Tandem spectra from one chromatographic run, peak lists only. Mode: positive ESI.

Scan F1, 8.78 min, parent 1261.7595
[204.087, 13]; [366.140, 100]; [367.144, 14]

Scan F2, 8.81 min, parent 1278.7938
[204.090, 14]; [366.101, 12]; [366.141, 100]; [367.142, 17]

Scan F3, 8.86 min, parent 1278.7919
[204.070, 13]; [204.088, 18]; [205.089, 5]; [366.138, 100]; [367.143, 21]; [368.142, 13]

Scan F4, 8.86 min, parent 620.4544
[81.063, 12]; [105.069, 10]; [109.100, 19]; [132.103, 10]; [133.101, 10]; [149.136, 18]; [173.115, 10]; [177.051, 17]; [195.115, 10]; [224.159, 9];
[227.993, 13]; [229.917, 11]; [253.180, 11]; [274.932, 10]; [290.927, 10]; [319.223, 20]; [321.240, 29]; [331.952, 11]; [333.014, 11]; [333.956, 10];
[393.978, 31]; [415.972, 9]; [455.985, 12]; [475.993, 28]; [477.993, 33]; [540.008, 100]; [541.010, 20]; [558.017, 41]

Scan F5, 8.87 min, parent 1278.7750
[186.078, 11]; [204.083, 13]; [366.139, 100]; [367.141, 18]; [368.145, 5]; [469.328, 5]; [1058.655, 5]

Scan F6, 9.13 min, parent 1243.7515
[204.085, 14]; [205.089, 7]; [366.139, 100]; [367.142, 15]

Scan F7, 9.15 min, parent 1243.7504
[186.078, 11]; [204.085, 25]; [366.140, 100]; [367.152, 16]

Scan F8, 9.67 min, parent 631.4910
[99.080, 6]; [121.107, 6]; [135.114, 7]; [137.092, 5]; [149.098, 5]; [167.097, 6]; [177.030, 5]; [177.055, 5]; [186.116, 6]; [187.150, 6];
[201.163, 7]; [202.172, 5]; [223.168, 6]; [237.148, 5]; [273.231, 5]; [286.022, 6]; [305.221, 5]; [321.238, 55]; [322.248, 13]; [333.192, 5];
[333.242, 100]; [334.241, 15]; [335.245, 6]; [363.295, 5]; [384.283, 6]; [416.272, 6]; [629.463, 6]; [631.495, 20]

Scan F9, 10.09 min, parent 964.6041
[101.095, 8]; [115.075, 10]; [262.251, 10]; [263.243, 7]; [277.214, 7]; [291.219, 8]; [293.196, 9]; [319.227, 8]; [337.269, 34]; [338.278, 20];
[339.276, 14]; [503.420, 7]; [619.532, 10]; [683.358, 9]; [964.606, 100]

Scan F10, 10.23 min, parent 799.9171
[97.065, 11]; [99.079, 16]; [101.095, 10]; [115.076, 24]; [117.090, 88]; [147.100, 11]; [157.123, 37]; [158.127, 11]; [173.119, 11]; [175.134, 100];
[191.112, 10]; [197.115, 12]; [204.157, 10]; [205.143, 13]; [215.126, 13]; [233.175, 90]; [234.179, 18]; [251.183, 14]; [291.218, 28]; [349.258, 12];
[367.284, 11]; [389.252, 14]; [407.294, 13]; [425.308, 16]; [483.353, 19]; [563.376, 11]; [621.420, 10]; [679.460, 14]

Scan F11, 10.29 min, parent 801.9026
[115.079, 10]; [117.092, 47]; [118.099, 8]; [133.091, 8]; [137.110, 8]; [157.124, 33]; [158.128, 16]; [159.139, 25]; [175.134, 100]; [197.110, 8];
[206.144, 12]; [215.161, 7]; [233.174, 58]; [265.049, 8]; [273.185, 9]; [291.213, 21]; [302.696, 8]; [408.309, 8]; [447.293, 12]; [505.335, 7];
[506.338, 8]; [523.386, 11]; [563.370, 17]; [564.379, 8]; [621.429, 14]; [679.451, 10]; [737.510, 8]; [799.532, 28]

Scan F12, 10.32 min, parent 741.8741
[87.041, 10]; [99.079, 16]; [115.075, 25]; [117.091, 92]; [137.106, 16]; [157.122, 66]; [159.138, 16]; [175.133, 100]; [176.138, 13]; [186.122, 20];
[215.166, 14]; [233.174, 80]; [234.178, 13]; [251.184, 11]; [291.217, 36]; [349.260, 18]; [367.259, 15]; [389.257, 13]; [425.317, 12]; [447.289, 18];
[465.340, 12]; [505.332, 21]; [563.382, 25]; [621.436, 12]; [679.461, 14]; [737.494, 10]; [738.552, 36]; [739.548, 44]

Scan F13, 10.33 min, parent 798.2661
[87.041, 9]; [99.080, 15]; [115.074, 64]; [117.090, 78]; [118.096, 9]; [133.089, 12]; [137.106, 13]; [157.123, 35]; [158.126, 19]; [159.135, 16];
[173.120, 14]; [175.130, 75]; [176.136, 21]; [186.121, 8]; [204.155, 10]; [215.141, 11]; [215.170, 8]; [233.177, 100]; [282.230, 9]; [291.215, 17];
[335.254, 9]; [337.268, 8]; [425.308, 9]; [426.336, 8]; [456.824, 8]; [563.386, 10]; [679.467, 9]; [790.585, 9]

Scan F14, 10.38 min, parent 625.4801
[109.098, 6]; [139.110, 5]; [184.967, 6]; [207.137, 6]; [223.066, 5]; [225.041, 6]; [233.150, 12]; [265.248, 7]; [309.252, 6]; [330.217, 11];
[331.224, 6]; [342.021, 6]; [344.226, 7]; [415.972, 7]; [475.993, 15]; [539.999, 6]; [565.206, 6]; [573.471, 6]; [622.029, 100]; [622.469, 6];
[623.025, 28]; [623.480, 6]; [625.477, 17]

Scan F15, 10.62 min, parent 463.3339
[164.181, 6]; [236.085, 6]; [238.083, 4]; [239.078, 15]; [250.082, 6]; [251.082, 100]; [252.052, 6]; [252.093, 19]; [253.096, 6]; [264.091, 14];
[277.111, 5]; [289.090, 4]; [334.178, 11]; [350.195, 11]; [351.211, 11]; [363.210, 9]; [364.207, 11]

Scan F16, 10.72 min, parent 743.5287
[115.078, 24]; [117.090, 77]; [157.122, 61]; [159.137, 25]; [175.132, 100]; [186.125, 57]; [197.119, 21]; [215.148, 23]; [233.174, 91]; [244.166, 35];
[273.189, 23]; [291.216, 39]; [302.202, 16]; [331.220, 16]; [389.249, 25]; [390.256, 18]; [447.292, 55]; [467.310, 22]; [505.337, 31]; [506.334, 21];
[563.372, 53]; [564.373, 15]; [621.420, 35]; [679.457, 39]; [737.504, 24]; [738.484, 16]; [740.569, 21]; [741.567, 15]

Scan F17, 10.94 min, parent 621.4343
[115.071, 68]; [117.094, 91]; [134.011, 61]; [186.129, 62]; [233.176, 100]; [255.211, 61]; [267.140, 49]; [276.873, 60]; [291.215, 94]; [331.221, 56];
[389.246, 97]; [519.548, 56]; [585.482, 50]; [621.442, 62]

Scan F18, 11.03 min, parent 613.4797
[87.976, 5]; [97.066, 6]; [115.073, 6]; [140.117, 5]; [162.025, 5]; [252.158, 5]; [324.175, 5]; [549.219, 6]; [611.425, 5]; [613.481, 100]

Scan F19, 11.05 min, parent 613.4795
[134.998, 6]; [196.851, 4]; [216.929, 4]; [219.140, 4]; [355.939, 4]; [557.440, 4]; [611.454, 4]; [613.480, 100]

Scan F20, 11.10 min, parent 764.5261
[99.084, 9]; [117.090, 24]; [157.118, 19]; [159.147, 7]; [175.111, 8]; [175.131, 20]; [176.135, 9]; [186.129, 11]; [215.161, 15]; [222.152, 7];
[229.152, 8]; [233.176, 38]; [273.181, 11]; [291.222, 25]; [349.253, 7]; [371.093, 10]; [389.238, 15]; [438.284, 12]; [447.299, 7]; [563.366, 8];
[578.512, 7]; [621.428, 12]; [637.478, 100]; [638.491, 35]; [639.503, 8]; [679.467, 18]; [737.515, 15]; [739.512, 7]

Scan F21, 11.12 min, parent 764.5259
[99.083, 12]; [117.091, 11]; [157.116, 10]; [159.134, 9]; [175.138, 17]; [186.126, 21]; [195.133, 8]; [215.154, 10]; [233.177, 24]; [255.160, 10];
[273.191, 16]; [302.205, 19]; [380.754, 9]; [389.251, 14]; [438.293, 20]; [447.293, 10]; [467.315, 12]; [505.332, 16]; [506.346, 8]; [545.357, 9];
[564.387, 10]; [621.415, 8]; [637.484, 100]; [638.484, 55]; [639.489, 21]; [640.442, 8]; [679.468, 15]; [737.492, 11]

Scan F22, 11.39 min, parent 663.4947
[90.977, 6]; [108.088, 6]; [115.077, 6]; [117.090, 11]; [135.000, 6]; [157.103, 7]; [157.121, 8]; [175.034, 7]; [186.125, 9]; [196.863, 9];
[215.146, 6]; [216.922, 11]; [244.167, 6]; [266.852, 8]; [311.293, 6]; [389.249, 5]; [445.282, 6]; [495.381, 13]; [546.493, 9]; [563.381, 11];
[604.523, 28]; [605.452, 100]; [605.534, 14]; [606.457, 45]; [607.458, 18]; [608.496, 10]; [621.412, 5]; [663.495, 33]

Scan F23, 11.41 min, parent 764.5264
[115.077, 38]; [117.090, 27]; [157.106, 42]; [175.132, 43]; [186.126, 100]; [215.146, 85]; [233.175, 45]; [244.167, 76]; [247.831, 40]; [273.189, 45];
[302.208, 44]; [305.875, 24]; [313.195, 24]; [380.258, 31]; [389.249, 33]; [409.265, 51]; [438.287, 48]; [447.291, 46]; [467.307, 57]; [505.339, 47];
[525.352, 27]; [554.370, 34]; [563.380, 36]; [621.426, 30]; [679.463, 28]; [737.499, 24]; [738.509, 26]; [764.535, 56]

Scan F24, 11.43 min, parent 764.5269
[115.076, 21]; [117.092, 48]; [157.123, 49]; [175.133, 49]; [186.124, 100]; [215.146, 56]; [233.175, 40]; [244.167, 53]; [247.832, 70]; [267.180, 35];
[273.190, 49]; [302.210, 30]; [380.250, 32]; [380.754, 21]; [389.257, 24]; [409.272, 48]; [438.292, 42]; [438.794, 19]; [447.292, 62]; [467.312, 54];
[496.329, 35]; [496.842, 30]; [505.336, 36]; [525.356, 23]; [563.376, 44]; [621.422, 29]; [737.506, 52]; [764.532, 92]

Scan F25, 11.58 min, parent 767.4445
[81.074, 6]; [131.092, 5]; [231.186, 5]; [305.250, 5]; [353.269, 7]; [354.129, 5]; [403.125, 5]; [410.281, 5]; [438.792, 6]; [449.257, 5];
[468.313, 6]; [495.816, 5]; [496.830, 4]; [563.372, 5]; [564.380, 7]; [621.429, 4]; [622.436, 7]; [639.501, 100]; [640.416, 7]; [640.502, 41];
[641.498, 12]; [722.918, 5]; [764.193, 7]; [764.514, 8]; [764.539, 11]; [764.846, 8]; [765.439, 6]; [765.534, 6]

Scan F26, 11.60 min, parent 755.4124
[117.091, 11]; [159.142, 4]; [175.134, 6]; [176.141, 8]; [226.952, 5]; [438.287, 5]; [447.293, 9]; [497.833, 5]; [621.420, 6]; [639.353, 5];
[639.498, 100]; [640.440, 5]; [640.495, 45]; [641.514, 8]; [753.534, 4]

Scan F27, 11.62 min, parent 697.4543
[80.948, 18]; [82.945, 21]; [326.373, 6]; [337.274, 5]; [639.423, 7]; [639.491, 100]; [640.498, 35]; [641.508, 9]

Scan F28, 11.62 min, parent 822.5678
[99.083, 14]; [115.077, 17]; [117.091, 23]; [157.124, 14]; [159.139, 15]; [175.133, 18]; [186.121, 17]; [195.145, 12]; [206.894, 100]; [208.889, 43];
[215.145, 17]; [233.151, 11]; [233.173, 25]; [244.163, 19]; [302.209, 15]; [306.202, 11]; [389.241, 14]; [438.286, 18]; [438.797, 14]; [447.294, 14];
[467.313, 18]; [487.324, 12]; [505.337, 13]; [563.377, 17]; [639.494, 34]; [640.490, 11]; [679.460, 14]; [795.549, 15]

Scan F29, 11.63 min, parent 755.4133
[117.091, 4]; [175.134, 8]; [331.213, 4]; [359.252, 4]; [447.292, 7]; [639.497, 100]; [640.500, 39]; [641.504, 14]

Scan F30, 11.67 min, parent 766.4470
[99.075, 7]; [101.071, 33]; [102.077, 7]; [175.133, 9]; [186.127, 11]; [233.173, 6]; [313.200, 8]; [331.213, 14]; [351.227, 8]; [359.257, 8];
[380.250, 9]; [389.250, 14]; [390.255, 9]; [409.266, 19]; [439.304, 7]; [447.301, 16]; [448.283, 6]; [467.814, 8]; [505.340, 9]; [563.384, 6];
[639.498, 100]; [640.507, 61]; [641.491, 9]; [679.458, 9]; [737.495, 10]; [738.522, 7]; [764.523, 7]; [764.867, 8]

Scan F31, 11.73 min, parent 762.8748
[101.071, 100]; [115.075, 15]; [117.090, 18]; [157.106, 11]; [157.122, 14]; [175.131, 47]; [186.124, 20]; [215.149, 14]; [233.174, 28]; [234.176, 12];
[244.166, 18]; [291.223, 12]; [380.243, 10]; [389.253, 21]; [409.267, 31]; [409.775, 10]; [429.275, 10]; [437.276, 10]; [438.290, 20]; [447.298, 17];
[496.330, 10]; [505.336, 24]; [583.382, 10]; [621.412, 12]; [639.497, 95]; [640.504, 25]; [679.454, 22]; [737.505, 12]

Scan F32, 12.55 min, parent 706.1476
[115.077, 12]; [641.510, 100]; [642.516, 19]

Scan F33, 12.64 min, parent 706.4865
[99.078, 10]; [117.088, 5]; [157.124, 5]; [175.130, 5]; [186.126, 7]; [197.109, 4]; [198.118, 4]; [216.924, 5]; [233.172, 12]; [291.218, 5];
[299.063, 4]; [372.260, 4]; [389.241, 8]; [447.291, 7]; [503.315, 6]; [505.343, 12]; [506.336, 6]; [564.362, 4]; [621.421, 10]; [641.433, 6];
[641.510, 100]; [642.519, 19]; [679.455, 8]; [679.490, 8]; [680.462, 11]

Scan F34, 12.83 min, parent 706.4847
[99.080, 22]; [117.090, 39]; [157.122, 50]; [175.133, 39]; [186.125, 77]; [215.145, 91]; [233.176, 60]; [244.168, 75]; [247.830, 27]; [267.178, 36];
[273.188, 48]; [302.204, 36]; [313.196, 25]; [331.211, 29]; [371.240, 21]; [380.249, 55]; [389.253, 45]; [409.273, 76]; [429.282, 33]; [438.288, 63];
[447.295, 52]; [467.816, 25]; [505.338, 25]; [563.379, 21]; [564.386, 22]; [621.422, 26]; [679.450, 43]; [706.489, 100]

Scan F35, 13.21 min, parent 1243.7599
[108.044, 5]; [186.074, 6]; [204.041, 6]; [204.088, 31]; [205.087, 7]; [366.083, 5]; [366.140, 100]; [367.135, 14]; [368.158, 7]; [617.095, 5];
[799.666, 4]; [876.786, 5]; [910.330, 4]

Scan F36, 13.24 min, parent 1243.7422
[166.082, 4]; [204.043, 5]; [204.091, 14]; [222.097, 5]; [243.945, 4]; [366.140, 100]; [367.142, 23]; [368.136, 6]; [690.035, 4]; [1139.017, 5];
[1179.547, 6]

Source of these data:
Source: Mus musculus
Mass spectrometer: maXis
Preparation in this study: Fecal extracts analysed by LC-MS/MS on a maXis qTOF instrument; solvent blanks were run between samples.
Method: maXis qTOF, LC-MS/MS
Material: feces
Time: 48 hours
Treatment: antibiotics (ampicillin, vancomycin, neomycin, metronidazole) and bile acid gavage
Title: Antibiotic Mice Gavage Fecal Longitudinal Study
Accession: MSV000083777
